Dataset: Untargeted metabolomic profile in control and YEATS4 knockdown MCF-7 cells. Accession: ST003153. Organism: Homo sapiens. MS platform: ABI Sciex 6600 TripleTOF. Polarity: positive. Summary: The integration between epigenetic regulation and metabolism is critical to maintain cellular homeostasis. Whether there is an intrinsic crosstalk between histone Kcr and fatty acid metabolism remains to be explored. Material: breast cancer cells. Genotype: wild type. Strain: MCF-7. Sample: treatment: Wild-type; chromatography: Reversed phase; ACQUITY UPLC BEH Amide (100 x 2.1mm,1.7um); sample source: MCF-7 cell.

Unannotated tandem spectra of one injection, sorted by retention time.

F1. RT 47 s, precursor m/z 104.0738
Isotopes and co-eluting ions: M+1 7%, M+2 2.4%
42.034   1
44.050   100

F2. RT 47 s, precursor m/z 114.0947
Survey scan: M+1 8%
40.918   29
41.040   67
42.040   33
43.019   100
44.016   67
47.028   29
47.969   29
53.041   33
54.035   67
55.056   67
55.961   29
56.918   29
63.031   33
65.021   67
68.053   33
69.071   67
72.046   33
77.038   33
79.060   33
80.052   33
81.054   33
96.082   33

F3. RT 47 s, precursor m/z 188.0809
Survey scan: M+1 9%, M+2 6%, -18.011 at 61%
43.020   1
53.040   1
55.056   3
56.052   3
57.032   1
58.997   4
65.042   7
79.055   1
81.060   1
85.012   4
86.019   3
87.026   3
97.014   3
99.029   22
106.069   15
107.074   21
138.044   3
139.047   100
140.058   27
152.057   27
160.088   3
170.065   60

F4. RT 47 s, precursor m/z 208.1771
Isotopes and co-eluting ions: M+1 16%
57.037   4
59.050   11
67.054   4
82.074   4
92.048   4
93.076   4
96.084   4
97.017   4
106.074   4
123.070   100
134.066   4
135.057   4
136.078   29
137.092   4
138.094   4
139.049   11
140.055   4
152.057   7
160.065   4
170.065   14
192.155   7
193.152   14

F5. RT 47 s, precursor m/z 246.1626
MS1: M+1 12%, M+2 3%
41.040   9
55.057   28
56.049   9
57.072   9
57.990   14
58.995   100
67.057   23
69.070   86
70.068   9
74.008   14
76.022   9
81.072   63
83.086   19
86.989   40
97.103   14
99.028   14
101.049   19
105.004   28
142.163   66
200.162   19
208.176   14
229.136   14

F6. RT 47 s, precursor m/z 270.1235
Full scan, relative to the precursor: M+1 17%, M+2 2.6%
45.033   100
58.995   20
67.055   40
69.073   40
70.030   20
76.020   20
81.069   20
83.090   60
87.045   100
88.078   40
89.066   80
100.075   40
103.039   80
123.076   60
131.081   40
142.163   40
150.058   60
181.096   40
208.103   40
224.115   40
242.132   80
252.109   40

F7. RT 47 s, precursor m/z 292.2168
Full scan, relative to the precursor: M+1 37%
69.074   33
71.935   33
81.073   33
87.039   33
88.078   33
91.057   67
95.044   33
105.072   67
109.102   33
117.060   33
120.087   100
122.071   33
122.925   33
123.067   33
138.092   33
143.076   33
152.034   33
156.090   33
157.191   33
158.101   33
244.265   67
273.816   67

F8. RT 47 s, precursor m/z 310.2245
57.072   12
86.097   12
91.061   23
101.063   17
105.075   12
115.054   6
120.084   23
130.077   12
152.076   23
158.101   17
162.056   12
165.115   12
180.072   100
193.078   17
198.077   23
236.132   17
250.116   12
254.148   23
256.270   12
280.161   17
292.219   17
304.294   23

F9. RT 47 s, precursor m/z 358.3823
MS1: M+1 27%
45.035   30
57.070   12
59.052   12
69.069   6
70.069   12
71.083   18
74.057   6
85.104   12
87.047   100
88.078   30
89.067   18
103.076   12
106.089   24
122.031   12
131.076   24
133.090   24
175.102   35
195.126   12
219.132   12
254.294   12
314.351   18
340.376   43

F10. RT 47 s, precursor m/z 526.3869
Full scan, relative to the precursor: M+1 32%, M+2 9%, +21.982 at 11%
62.086   8
87.043   16
89.058   16
102.099   8
105.869   8
131.064   8
133.091   8
143.820   8
150.886   8
159.101   8
183.146   8
188.076   31
202.843   8
205.103   16
215.148   8
227.149   8
262.114   8
294.292   8
295.006   8
314.346   16
340.363   16
358.384   100

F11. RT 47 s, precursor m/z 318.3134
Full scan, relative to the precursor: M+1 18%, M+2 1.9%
57.071   3
70.066   6
71.088   2
88.079   16
102.093   10
106.089   2
146.123   1
212.244   2
256.274   100
270.288   2
288.302   17
300.303   4
318.315   64

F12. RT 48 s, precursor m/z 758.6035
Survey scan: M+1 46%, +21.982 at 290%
184.081   77
256.272   2
318.315   1
758.606   100

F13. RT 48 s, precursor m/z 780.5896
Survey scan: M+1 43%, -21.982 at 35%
184.079   67
758.606   8
780.586   100

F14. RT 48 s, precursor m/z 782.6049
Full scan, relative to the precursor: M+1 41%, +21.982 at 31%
184.081   71
185.085   1
780.586   13
782.602   100

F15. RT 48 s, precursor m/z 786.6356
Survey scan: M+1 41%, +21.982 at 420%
184.081   63
185.079   1
782.602   26
786.633   100

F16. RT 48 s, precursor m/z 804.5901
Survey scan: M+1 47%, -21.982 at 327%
125.005   1
184.079   61
745.502   1
786.633   37
804.590   100

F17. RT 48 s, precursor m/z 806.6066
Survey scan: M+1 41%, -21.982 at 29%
86.099   1
184.081   56
804.586   5
806.604   100

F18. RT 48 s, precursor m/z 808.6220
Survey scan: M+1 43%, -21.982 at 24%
184.081   55
806.600   7
808.617   100

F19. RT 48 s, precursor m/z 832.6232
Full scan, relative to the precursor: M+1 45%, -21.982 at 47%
86.099   1
184.079   47
808.617   58
832.619   100

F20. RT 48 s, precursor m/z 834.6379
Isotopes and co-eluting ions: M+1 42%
184.081   40
185.083   1
832.623   11
834.635   100

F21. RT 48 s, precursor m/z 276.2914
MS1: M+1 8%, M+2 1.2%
43.055   2
57.072   7
58.075   1
70.066   7
71.088   2
85.104   1
88.078   20
89.082   2
102.094   5
103.098   1
106.090   14
107.091   2
108.094   2
212.247   1
230.260   2
256.274   22
258.278   4
274.286   100
276.291   35

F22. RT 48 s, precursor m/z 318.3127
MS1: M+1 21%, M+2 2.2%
57.071   2
70.066   5
88.078   12
102.093   8
150.115   1
256.274   100
276.289   4
300.298   5
318.312   67

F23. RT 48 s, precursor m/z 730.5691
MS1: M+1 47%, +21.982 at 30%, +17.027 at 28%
86.099   1
184.081   100
256.272   6
318.312   5
730.566   87

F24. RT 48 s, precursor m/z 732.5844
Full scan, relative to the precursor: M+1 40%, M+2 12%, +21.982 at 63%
184.081   100
730.570   8
732.585   94

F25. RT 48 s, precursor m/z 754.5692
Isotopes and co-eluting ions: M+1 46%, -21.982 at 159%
86.099   2
184.081   100
695.489   1
732.581   38
754.570   96

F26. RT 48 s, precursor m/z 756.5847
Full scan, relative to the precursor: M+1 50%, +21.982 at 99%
86.099   1
184.081   84
754.574   9
756.586   100

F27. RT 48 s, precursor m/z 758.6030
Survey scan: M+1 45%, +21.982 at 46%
184.081   100
756.590   2
758.602   100

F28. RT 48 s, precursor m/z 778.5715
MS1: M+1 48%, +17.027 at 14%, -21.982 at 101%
184.081   65
758.602   100
778.573   47

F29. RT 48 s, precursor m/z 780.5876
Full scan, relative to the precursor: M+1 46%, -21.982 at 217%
86.097   1
184.081   63
721.512   1
778.569   3
780.590   100

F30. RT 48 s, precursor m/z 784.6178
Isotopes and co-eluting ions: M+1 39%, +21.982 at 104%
86.097   1
184.081   63
185.081   1
186.084   1
780.586   18
784.616   100

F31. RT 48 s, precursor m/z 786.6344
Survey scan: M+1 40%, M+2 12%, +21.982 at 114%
86.100   1
184.079   60
185.081   1
784.616   11
786.633   100

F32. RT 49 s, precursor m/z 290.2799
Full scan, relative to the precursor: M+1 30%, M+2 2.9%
41.040   2
43.058   2
45.037   2
56.052   15
57.071   13
58.066   6
60.050   2
71.088   9
74.063   17
85.103   5
86.066   2
88.080   18
90.055   2
104.072   5
118.090   12
122.088   10
167.924   2
210.229   2
228.247   5
242.261   100
272.274   6
290.284   48

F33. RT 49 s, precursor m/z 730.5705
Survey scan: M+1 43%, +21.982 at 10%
184.081   100
730.571   91

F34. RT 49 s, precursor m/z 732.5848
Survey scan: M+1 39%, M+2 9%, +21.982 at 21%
184.081   100
730.571   7
732.586   85

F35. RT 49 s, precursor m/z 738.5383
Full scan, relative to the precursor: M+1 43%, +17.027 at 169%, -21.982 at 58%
184.081   41
311.266   1
597.518   24
732.586   100
738.528   1

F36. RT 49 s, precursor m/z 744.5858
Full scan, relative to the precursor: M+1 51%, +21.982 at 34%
86.099   1
184.079   94
597.511   5
603.555   6
744.590   100

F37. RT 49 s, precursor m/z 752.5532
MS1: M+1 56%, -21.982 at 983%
86.100   2
184.081   100
569.479   2
603.555   5
611.529   5
693.482   6
744.590   58
752.561   97

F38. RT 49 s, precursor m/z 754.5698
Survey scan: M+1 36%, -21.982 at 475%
86.097   1
184.079   74
571.486   1
613.546   1
695.490   2
752.557   6
754.575   100

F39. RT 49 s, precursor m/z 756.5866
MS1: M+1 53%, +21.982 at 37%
86.099   1
184.081   82
754.571   6
756.587   100

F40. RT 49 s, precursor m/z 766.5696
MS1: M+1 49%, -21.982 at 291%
184.081   45
339.306   3
625.548   71
756.587   100
766.570   19

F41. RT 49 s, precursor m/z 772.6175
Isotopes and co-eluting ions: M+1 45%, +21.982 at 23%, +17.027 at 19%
86.097   2
184.079   88
627.550   2
768.603   4
772.621   100

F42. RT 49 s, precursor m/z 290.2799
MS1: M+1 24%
43.056   3
53.021   1
55.056   1
56.052   16
57.071   7
58.067   7
60.050   3
71.088   6
74.063   24
85.103   4
86.065   6
88.078   25
104.072   3
118.089   13
122.087   10
210.218   3
228.243   7
240.905   3
241.737   3
242.259   100
244.260   4
272.272   7

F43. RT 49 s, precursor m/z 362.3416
52.077   5
56.052   5
70.068   14
71.090   5
74.037   5
88.078   14
110.066   5
122.087   5
132.112   5
135.105   5
138.079   5
146.123   9
151.079   5
158.135   5
212.243   5
222.956   5
228.241   5
242.259   100
256.274   14
290.274   18
300.308   72
362.338   88

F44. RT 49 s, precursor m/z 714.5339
72.053   2
83.088   2
121.110   2
184.079   19
208.046   2
219.217   3
223.071   2
237.239   2
259.135   2
263.257   2
280.274   2
306.278   3
311.261   2
319.268   2
332.086   2
396.216   2
433.505   2
561.525   3
573.510   100
655.473   3
702.553   8
714.542   10

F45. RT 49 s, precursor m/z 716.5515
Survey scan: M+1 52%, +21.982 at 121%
184.083   29
480.326   1
573.507   4
575.528   100
714.595   1
716.554   18

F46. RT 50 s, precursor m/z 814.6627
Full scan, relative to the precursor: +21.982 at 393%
41.969   4
80.977   4
98.993   4
110.040   4
120.892   4
124.994   4
133.020   4
141.078   4
164.012   7
182.134   4
184.077   99
185.091   4
186.083   4
193.842   4
224.107   4
257.955   4
367.261   4
587.535   7
673.546   14
728.555   77
755.532   7
814.668   100

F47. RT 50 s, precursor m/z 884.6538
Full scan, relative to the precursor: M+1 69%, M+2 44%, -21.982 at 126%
86.097   1
184.081   29
185.087   1
185.799   1
385.282   2
674.458   1
860.658   10
866.602   1
881.922   1
884.654   100

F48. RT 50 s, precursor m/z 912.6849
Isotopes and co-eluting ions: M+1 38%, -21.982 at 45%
54.961   2
100.119   2
119.913   2
152.817   2
170.155   2
175.968   2
184.079   41
185.081   3
186.085   3
186.225   2
214.114   2
219.842   2
222.763   2
233.071   2
235.265   2
236.026   2
285.733   2
286.730   2
684.934   3
888.680   17
909.895   3
912.695   100

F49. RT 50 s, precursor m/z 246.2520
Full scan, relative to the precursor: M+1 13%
41.043   1
42.035   1
43.057   5
44.051   3
45.039   1
57.071   12
58.068   2
62.060   2
70.066   18
70.879   2
71.091   3
72.073   1
81.074   1
85.107   2
88.078   25
102.096   16
106.090   26
170.194   2
200.160   2
202.225   2
228.241   16
246.252   100

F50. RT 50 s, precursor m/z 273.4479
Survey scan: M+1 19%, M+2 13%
43.054   17
58.065   17
70.065   67
71.090   33
81.061   17
88.078   67
102.089   17
104.070   17
106.086   33
134.866   17
145.080   17
175.824   14
177.163   14
177.936   14
180.064   14
181.821   14
184.191   17
202.851   17
228.239   50
246.252   100
255.258   33
256.276   33

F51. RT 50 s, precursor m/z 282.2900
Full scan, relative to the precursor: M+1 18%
41.040   50
45.003   50
56.050   100
57.071   50
59.048   50
67.057   50
69.075   100
74.063   50
81.075   50
82.067   50
83.087   50
87.048   50
92.125   50
100.079   50
134.095   50
136.063   100
176.064   50
191.837   50
223.991   100
237.068   50
252.285   100
274.286   100

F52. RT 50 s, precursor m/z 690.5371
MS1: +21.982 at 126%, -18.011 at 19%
96.978   7
162.969   7
184.077   83
185.958   7
188.020   14
220.799   7
224.899   7
233.135   7
242.966   7
302.330   7
305.235   7
343.090   7
353.669   7
452.762   7
454.289   7
457.960   7
471.197   7
473.044   7
480.763   7
507.211   7
549.497   100
672.470   14

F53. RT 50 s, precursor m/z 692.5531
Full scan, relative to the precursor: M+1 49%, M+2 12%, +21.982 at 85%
44.004   2
60.056   2
64.086   2
86.100   3
100.867   2
125.005   2
147.072   2
184.081   100
184.869   2
185.083   3
212.183   2
256.744   2
265.132   2
268.049   2
313.257   2
317.788   2
345.019   2
549.517   8
551.492   3
690.424   3
690.542   3
692.549   40

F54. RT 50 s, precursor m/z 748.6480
86.101   2
184.077   100
185.083   19
186.086   6
359.268   2
361.290   2
385.276   3
551.506   2
692.546   4

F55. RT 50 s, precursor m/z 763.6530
66.070   3
86.100   3
87.060   3
98.989   3
142.960   3
165.090   3
176.877   3
184.079   100
185.083   18
186.083   13
187.094   8
199.115   3
245.135   3
269.314   3
308.880   3
326.325   3
479.368   5
622.511   71
623.528   5
731.585   13
746.581   5
748.602   66

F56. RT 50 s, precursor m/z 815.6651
62.954   8
65.987   8
184.077   100
185.081   15
186.094   8
294.248   8
313.805   15
385.292   8
396.694   8
410.654   8
410.853   8
443.273   8
473.805   8
483.083   8
539.061   8
559.817   8
566.862   8
621.512   8
622.511   31
674.549   15
756.544   15
763.627   78

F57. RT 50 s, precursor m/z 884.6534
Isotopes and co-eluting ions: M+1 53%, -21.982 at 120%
86.101   1
125.003   1
184.077   39
385.295   1
825.578   1
860.649   12
881.926   1
884.653   100

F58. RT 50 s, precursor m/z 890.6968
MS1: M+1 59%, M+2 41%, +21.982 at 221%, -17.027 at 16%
67.942   3
125.166   3
184.083   39
185.087   3
186.090   3
304.710   3
324.131   3
327.733   3
356.275   3
359.822   3
362.980   3
369.105   3
385.654   3
453.834   3
457.214   3
494.301   3
606.874   3
619.601   3
728.995   5
837.993   5
884.657   100
890.704   62

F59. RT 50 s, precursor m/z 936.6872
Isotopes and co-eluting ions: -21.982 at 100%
51.945   4
73.013   4
80.968   4
103.913   4
136.963   4
152.961   4
153.814   4
160.950   4
184.081   24
195.919   4
233.185   4
250.087   4
261.061   4
262.207   4
314.251   4
319.698   4
346.836   4
353.698   4
366.240   9
459.311   4
890.695   28
936.690   100

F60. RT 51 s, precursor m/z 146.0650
40.065   12
41.948   14
42.906   12
44.003   12
44.948   12
45.996   12
50.015   12
51.027   12
52.018   12
53.041   14
53.941   12
62.929   14
77.042   14
78.002   14
91.062   29
105.053   14
115.028   14
117.060   14
118.070   29
128.056   14
129.045   14
146.063   100

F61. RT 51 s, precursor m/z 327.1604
62.998   4
80.975   7
98.986   100
110.107   4
122.076   11
123.082   15
124.090   15
138.079   4
146.060   4
149.078   4
154.047   4
165.120   4
166.093   4
174.104   7
212.093   4
215.030   4
263.154   4
265.130   4
279.296   4
293.183   7
297.143   4
307.747   4

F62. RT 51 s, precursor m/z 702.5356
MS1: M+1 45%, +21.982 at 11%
89.064   1
125.008   1
147.062   1
184.079   100
204.160   1
237.228   1
240.813   1
251.279   1
286.820   1
292.798   1
295.339   1
297.366   1
304.902   1
307.277   1
310.146   1
328.370   1
329.792   1
356.214   1
362.870   1
547.486   12
561.508   23
702.534   41

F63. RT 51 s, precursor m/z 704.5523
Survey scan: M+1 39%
184.081   100
704.554   61
